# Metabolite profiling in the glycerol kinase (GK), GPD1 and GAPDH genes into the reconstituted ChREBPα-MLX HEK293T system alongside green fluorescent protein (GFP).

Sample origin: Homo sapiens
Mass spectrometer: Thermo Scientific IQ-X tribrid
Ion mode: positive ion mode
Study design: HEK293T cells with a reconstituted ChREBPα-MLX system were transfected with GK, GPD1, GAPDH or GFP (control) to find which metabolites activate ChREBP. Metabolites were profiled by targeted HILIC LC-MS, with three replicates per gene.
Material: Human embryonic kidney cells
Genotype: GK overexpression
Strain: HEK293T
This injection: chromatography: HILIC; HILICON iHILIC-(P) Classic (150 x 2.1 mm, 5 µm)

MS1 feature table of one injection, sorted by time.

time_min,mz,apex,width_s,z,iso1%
4.35,226.083,1.8e5,9,-,-
4.35,324.130,1.4e5,9,-,-
4.35,362.087,1.3e5,9,-,-
4.35,159.115,9.6e4,9,-,-
4.38,201.087,6.4e5,9,-,-
4.38,184.061,6.2e5,9,-,-
4.38,173.092,1.6e5,9,-,-
4.38,252.124,1.2e5,7,-,-
4.38,220.095,9.5e4,6,-,-
4.38,459.171,8.0e4,6,-,-
4.38,307.079,5.7e4,7,-,-
4.40,147.077,1.6e5,12,-,-
4.40,174.076,1.2e5,15,-,-
4.40,287.161,1.0e5,9,-,-
4.43,479.179,3.0e5,9,-,-
4.43,100.112,2.6e5,9,-,-
4.43,341.183,1.5e5,45,-,-
4.43,253.130,1.5e5,10,-,-
4.43,230.139,1.4e5,12,-,-
4.43,148.061,1.2e5,9,-,-
4.43,218.116,1.2e5,4,-,-
4.43,332.145,1.1e5,6,-,-
4.43,261.145,1.1e5,19,-,-
4.45,159.065,5.7e5,12,-,-
4.45,146.118,5.4e5,10,-,-
4.45,219.137,4.4e5,12,-,-
4.45,384.177,3.6e5,7,-,-
4.45,85.029,3.5e5,13,-,-
4.45,532.254,2.2e5,27,-,-
4.45,375.250,2.2e5,6,-,-
4.45,260.150,1.6e5,9,-,-
4.45,455.218,1.6e5,9,-,-
4.45,77.039,1.5e5,12,-,-
4.45,311.128,1.4e5,7,-,-
4.45,190.086,1.4e5,12,-,-
4.45,297.160,1.3e5,16,-,-
4.45,409.212,1.1e5,12,-,-
4.45,295.130,1.1e5,6,-,-
4.45,761.589,1.1e5,6,-,-
4.45,111.055,8.5e4,12,-,-
